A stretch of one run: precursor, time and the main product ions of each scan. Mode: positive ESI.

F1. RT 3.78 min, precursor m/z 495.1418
<peaks>
m/z 245.0814: 0.152
m/z 251.0675: 0.687
m/z 265.0841: 0.134
m/z 267.0640: 1.000
m/z 268.0661: 0.181
m/z 269.0767: 0.104
m/z 285.0764: 0.100
m/z 335.0891: 0.080
m/z 349.1064: 0.165
m/z 379.1180: 0.491
m/z 380.1180: 0.101
m/z 389.1387: 0.097
m/z 445.1269: 0.099
m/z 463.1372: 0.097
</peaks>

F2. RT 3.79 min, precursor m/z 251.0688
<peaks>
m/z 95.0855: 0.175
m/z 97.0255: 0.133
m/z 99.0441: 0.157
m/z 135.0702: 0.143
m/z 136.1237: 0.140
m/z 144.0483: 0.087
m/z 145.1035: 0.112
m/z 153.0928: 0.147
m/z 163.0067: 0.122
m/z 186.0911: 0.140
m/z 207.0233: 0.094
m/z 227.0529: 0.168
m/z 232.1049: 0.105
m/z 251.0686: 1.000
</peaks>

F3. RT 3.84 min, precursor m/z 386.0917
<peaks>
m/z 144.1039: 0.095
m/z 151.0245: 0.093
m/z 212.0465: 0.097
m/z 227.0640: 0.114
m/z 235.0312: 0.099
m/z 235.1862: 0.083
m/z 244.0378: 0.089
m/z 253.0453: 0.107
m/z 264.0544: 0.876
m/z 273.0589: 1.000
m/z 275.2020: 0.100
m/z 285.0723: 0.093
m/z 319.0511: 0.108
m/z 384.0814: 0.176
</peaks>

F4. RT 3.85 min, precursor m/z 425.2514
<peaks>
m/z 161.0561: 0.115
m/z 171.1226: 0.085
m/z 181.0584: 0.096
m/z 185.1149: 0.215
m/z 193.0964: 0.090
m/z 223.0601: 0.096
m/z 241.0801: 0.094
m/z 242.1179: 0.101
m/z 264.2432: 0.096
m/z 267.0659: 0.091
m/z 273.0618: 0.138
m/z 274.0979: 0.102
m/z 423.2320: 0.226
m/z 425.2534: 1.000
</peaks>

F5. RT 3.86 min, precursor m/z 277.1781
<peaks>
m/z 131.0480: 0.060
m/z 173.0603: 0.040
m/z 175.0394: 0.078
m/z 187.0397: 0.087
m/z 189.0554: 0.232
m/z 201.0556: 0.091
m/z 201.1657: 0.034
m/z 213.0545: 0.043
m/z 219.1769: 0.073
m/z 241.0858: 0.092
m/z 243.1030: 1.000
m/z 244.1044: 0.100
m/z 277.1806: 0.420
</peaks>

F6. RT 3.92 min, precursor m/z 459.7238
<peaks>
m/z 161.0583: 0.025
m/z 175.0414: 0.032
m/z 229.0863: 0.116
m/z 230.0930: 0.040
m/z 243.1040: 0.037
m/z 298.0742: 0.063
m/z 304.1395: 0.030
m/z 358.6557: 0.025
m/z 389.1804: 0.030
m/z 414.1280: 0.035
m/z 445.7273: 0.065
m/z 446.2310: 0.036
m/z 447.2370: 0.025
m/z 459.7238: 1.000
</peaks>

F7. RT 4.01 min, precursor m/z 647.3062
<peaks>
m/z 173.0941: 0.070
m/z 175.0720: 0.073
m/z 321.1809: 0.057
m/z 323.1966: 0.215
m/z 325.0691: 0.056
m/z 347.2007: 0.074
m/z 383.2257: 0.111
m/z 389.1987: 0.075
m/z 407.2229: 0.094
m/z 425.2333: 0.159
m/z 443.2415: 0.178
m/z 485.2570: 1.000
m/z 486.2563: 0.310
m/z 647.3140: 0.099
</peaks>

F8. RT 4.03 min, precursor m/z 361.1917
<peaks>
m/z 105.0338: 0.062
m/z 105.0698: 0.342
m/z 119.0501: 0.044
m/z 122.0950: 0.067
m/z 222.0911: 0.083
m/z 222.1297: 0.110
m/z 240.1395: 1.000
m/z 241.1444: 0.130
</peaks>

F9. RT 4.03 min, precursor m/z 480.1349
<peaks>
m/z 172.0731: 0.118
m/z 173.0930: 0.121
m/z 197.0957: 0.164
m/z 203.0340: 0.108
m/z 239.0905: 0.111
m/z 244.1316: 0.124
m/z 249.0731: 0.232
m/z 251.0675: 1.000
m/z 252.0701: 0.182
m/z 263.0587: 0.109
m/z 269.0747: 0.116
m/z 272.1283: 0.941
m/z 273.1295: 0.146
m/z 480.1402: 0.121
</peaks>

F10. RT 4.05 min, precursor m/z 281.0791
<peaks>
m/z 95.0417: 0.122
m/z 105.0668: 0.118
m/z 145.0980: 0.125
m/z 150.0938: 0.149
m/z 157.0997: 0.135
m/z 177.1638: 0.135
m/z 189.0563: 0.304
m/z 216.0653: 0.142
m/z 249.0753: 0.132
m/z 261.0591: 0.122
m/z 263.1440: 0.142
m/z 264.0645: 0.125
m/z 279.1892: 0.139
m/z 281.0815: 1.000
</peaks>

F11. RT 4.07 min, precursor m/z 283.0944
<peaks>
m/z 164.0654: 0.030
m/z 199.0340: 0.028
m/z 207.0815: 0.036
m/z 223.1018: 0.027
m/z 250.1255: 0.048
m/z 252.0235: 0.031
m/z 252.1040: 0.046
m/z 259.0760: 0.032
m/z 259.1147: 0.027
m/z 264.1495: 0.034
m/z 268.0728: 0.028
m/z 273.0869: 0.050
m/z 281.0749: 0.030
m/z 283.0953: 1.000
</peaks>

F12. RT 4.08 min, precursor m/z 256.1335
<peaks>
m/z 105.0330: 0.091
m/z 121.0308: 0.093
m/z 121.0641: 0.150
m/z 177.0527: 0.172
m/z 189.0546: 0.134
m/z 205.0517: 0.214
m/z 213.0540: 0.110
m/z 217.0483: 0.214
m/z 224.1069: 0.226
m/z 226.0844: 0.271
m/z 227.0712: 0.186
m/z 229.0496: 1.000
m/z 243.0611: 0.090
m/z 256.1346: 0.539
</peaks>

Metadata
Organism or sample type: Citrus sinensis
Acquired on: maXis 4G
Preparation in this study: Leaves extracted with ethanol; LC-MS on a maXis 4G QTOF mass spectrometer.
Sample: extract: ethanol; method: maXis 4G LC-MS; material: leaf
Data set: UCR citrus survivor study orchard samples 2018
